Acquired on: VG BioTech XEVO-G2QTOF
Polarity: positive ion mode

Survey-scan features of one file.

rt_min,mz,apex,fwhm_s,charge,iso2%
10.34,255.228,1.3e2,5,-,-
10.34,142.991,1.1e2,5,-,-
10.34,91.499,1.1e2,4,-,-
10.35,91.506,1.8e2,3,-,-
10.35,224.170,1.6e2,3,-,-
10.35,160.097,1.3e2,5,-,-
10.35,94.545,1.3e2,8,-,-
10.37,90.503,3.4e2,4,-,-
10.37,608.284,1.4e2,6,-,-
10.37,99.511,1.2e2,4,-,-
10.38,94.045,3.5e2,3,-,-
10.38,381.085,1.7e2,3,-,-
10.38,611.178,1.2e2,4,-,-
10.38,224.161,2.6e2,6,-,-
10.39,142.122,6.9e2,27,1,-
10.39,102.127,1.4e2,5,-,-
10.39,186.978,2.8e2,1,-,-
10.39,284.265,2.1e2,6,-,-
10.39,114.016,1.4e2,6,-,-
10.40,101.070,1.6e2,2,-,-
10.40,143.957,1.4e2,4,-,-
10.40,283.274,1.2e2,2,-,-
10.40,267.265,1.5e2,3,-,-
10.40,254.156,1.2e2,3,-,-
10.40,113.018,3.1e2,2,-,-
10.40,85.077,1.6e2,3,-,-
10.40,381.074,1.6e2,1,-,-
10.41,223.987,3.9e2,8,-,-
10.41,151.036,1.6e2,11,-,-
10.41,321.215,1.5e2,2,-,-
10.42,281.245,1.9e2,2,-,-
10.42,141.985,1.5e2,2,-,-
10.42,284.909,1.4e2,2,-,-
10.42,228.232,1.3e2,2,-,-
10.42,151.039,1.2e2,3,-,-
10.42,94.048,1.1e2,2,-,-
10.42,182.962,2.3e2,1,-,-
10.42,101.072,1.5e2,2,-,-
10.42,186.984,3.6e2,4,-,-
10.43,148.062,3.0e2,2,-,-
10.43,130.048,2.1e2,1,-,-
10.44,169.084,2.0e2,3,-,-
10.44,267.270,1.8e2,3,-,-
10.44,301.213,1.5e2,2,-,-
10.44,149.026,1.2e2,4,-,-
10.44,141.983,1.9e2,2,-,-
10.44,153.959,1.2e2,2,-,-
10.45,284.912,1.8e2,3,-,-
10.45,241.216,1.1e2,1,-,-
10.45,147.075,1.1e2,1,-,-
10.45,90.506,7.0e2,6,-,-
10.45,173.130,4.7e2,2,-,-
10.45,163.035,2.2e2,4,-,-
10.45,255.234,2.2e2,3,-,-
10.45,301.222,1.8e2,1,-,-
10.45,158.960,1.1e2,4,-,-
10.46,163.045,1.3e2,3,-,-
10.46,186.975,2.4e2,1,-,-
10.46,449.118,1.2e2,3,-,-
10.47,148.057,1.7e2,3,-,-
10.47,284.269,1.3e2,3,-,-
10.47,223.992,2.6e2,1,-,-
10.47,141.981,1.4e2,2,-,-
10.48,163.039,2.9e2,6,-,-
10.48,301.217,2.7e2,3,-,-
10.48,130.052,2.2e2,2,-,-
10.48,114.016,1.6e2,3,-,-
10.48,147.930,1.3e2,3,-,-
10.48,608.281,1.2e2,2,-,-
10.48,255.215,1.9e2,3,-,-
10.48,449.101,1.7e2,2,-,-
10.48,178.991,1.4e2,1,-,-
10.48,147.076,1.3e2,1,-,-
10.48,91.508,1.2e2,2,-,-
10.48,112.518,3.3e2,1,-,-
10.48,184.978,2.4e2,2,-,-
10.49,255.207,2.1e2,2,-,-
10.49,171.145,1.6e2,1,-,-
10.49,149.930,1.1e2,3,-,-
10.50,281.249,1.9e2,3,-,-
10.50,611.151,1.2e2,4,-,-
10.50,223.988,4.8e2,9,-,-
10.51,141.984,2.8e2,4,-,-
10.51,142.119,2.3e2,1,-,-
10.51,255.220,1.2e2,3,-,-
10.51,148.060,2.2e2,4,-,-
10.51,99.511,1.3e2,1,-,-
10.52,267.269,2.2e2,4,-,-
10.52,158.962,1.5e2,3,-,-
10.52,109.521,1.4e2,6,-,-
10.52,148.056,1.8e2,3,-,-
10.54,579.285,1.7e2,3,-,-
10.54,112.513,1.2e2,3,-,-
10.54,279.227,1.1e2,4,-,-
10.55,147.931,1.9e2,3,-,-
10.55,608.291,1.3e2,4,-,-
10.55,590.284,1.2e2,1,-,-
10.55,190.955,1.6e2,1,-,-
10.56,182.964,2.2e2,6,-,-
10.56,140.992,2.1e2,4,-,-
10.56,111.118,2.0e2,1,-,-
10.56,85.077,1.4e2,5,-,-
10.56,91.503,2.8e2,5,-,-
10.57,169.085,2.4e2,2,-,-
10.57,199.166,1.7e2,4,-,-
10.57,284.261,1.6e2,1,-,-
10.57,140.998,1.5e2,5,-,-
10.57,132.532,1.2e2,1,-,-
10.57,110.019,2.9e2,3,-,-
10.58,182.959,2.0e2,2,-,-
10.58,163.044,1.9e2,3,-,-
10.58,131.532,2.6e2,2,-,-
10.58,111.114,1.4e2,3,-,-
10.58,281.246,1.5e2,2,-,-
10.58,165.980,1.2e2,3,-,-
10.59,186.978,2.5e2,3,-,-
10.59,147.929,1.9e2,2,-,-
10.59,140.995,1.7e2,4,-,-
10.59,177.056,1.2e2,1,-,-
10.59,163.035,1.9e2,3,-,-
10.60,111.119,1.4e2,3,-,-
10.60,149.023,1.1e2,2,-,-
10.60,195.990,1.1e2,3,-,-
10.60,90.503,4.4e2,4,-,-
10.60,267.261,1.2e2,2,-,-
10.61,114.015,1.8e2,3,-,-
10.61,158.987,1.5e2,3,-,-
10.61,132.530,1.1e2,3,-,-
10.62,182.962,2.2e2,3,-,-
10.62,101.070,1.9e2,1,-,-
10.62,91.503,2.4e2,1,-,-
10.62,281.250,1.8e2,3,-,-
10.62,284.269,1.4e2,1,-,-
10.63,110.020,2.3e2,3,-,-
10.63,171.153,1.2e2,1,-,-
10.64,579.279,1.1e2,1,-,-
10.64,255.232,3.3e2,1,-,-
10.64,128.105,1.2e2,2,-,-
10.64,140.992,1.9e2,1,-,-
10.64,85.076,1.5e2,4,-,-
10.64,297.244,1.3e2,2,-,-
10.66,99.512,1.4e2,2,-,-
10.66,149.932,1.4e2,4,-,-
10.66,182.964,2.9e2,4,-,-
10.66,141.980,1.9e2,1,-,-
10.66,128.109,1.4e2,5,-,-
10.66,171.147,1.3e2,2,-,-
10.67,223.991,4.0e2,2,-,-
10.67,131.533,2.5e2,1,-,-
10.68,160.984,1.4e2,6,-,-
10.68,139.992,1.8e2,2,-,-
10.68,281.245,1.4e2,1,-,-
10.69,186.985,2.7e2,1,-,-
10.69,90.499,2.4e2,3,-,-
10.70,85.074,1.6e2,5,-,-
10.70,130.051,1.2e2,3,-,-
10.72,186.979,4.2e2,5,-,-
10.72,91.504,3.0e2,2,-,-
10.72,141.984,1.7e2,9,-,-
10.72,156.989,1.6e2,4,-,-
10.72,112.518,3.6e2,3,-,-
10.72,188.958,1.6e2,4,-,-
10.73,111.521,7.7e2,6,-,-
10.73,139.988,5.9e2,6,-,-
10.73,91.501,3.0e2,4,-,-
10.73,156.992,1.8e2,6,-,-
10.74,190.958,1.6e2,8,-,-
10.74,131.530,1.9e2,2,-,-
10.74,131.537,1.5e2,3,-,-
10.75,113.016,3.4e2,7,-,-
10.75,91.504,2.7e2,2,-,-
10.75,140.996,2.4e2,3,-,-
10.75,141.980,1.6e2,2,-,-
10.75,354.409,1.2e2,2,-,-
10.76,101.071,1.9e2,2,-,-
10.76,281.250,1.6e2,3,-,-
10.76,163.039,1.3e2,1,-,-
10.76,143.957,1.3e2,1,-,-
10.76,99.512,1.2e2,5,-,-
10.76,190.955,1.1e2,3,-,-
10.77,267.266,2.8e2,2,-,-
10.77,140.993,2.8e2,2,-,-
10.77,284.913,1.9e2,1,-,-
10.77,132.530,1.1e2,3,-,-
10.77,195.991,1.1e2,3,-,-
10.81,336.326,1.7e2,2,-,-
10.82,609.273,3.4e2,2,-,-
10.82,188.954,1.4e2,2,-,-
10.82,679.447,1.2e2,2,-,-
10.83,184.989,1.5e2,3,-,-
10.85,282.279,2.4e2,5,-,-
10.85,147.933,1.9e2,4,-,-
10.85,275.256,1.9e2,4,-,-
10.85,301.039,1.1e2,4,-,-
10.85,263.237,6.2e2,7,-,-
10.85,225.170,1.7e2,4,-,-
10.85,95.085,1.2e2,5,-,-
10.88,255.232,5.4e2,12,-,-
10.88,153.128,3.6e2,13,-,-
10.88,635.417,2.3e2,4,-,-
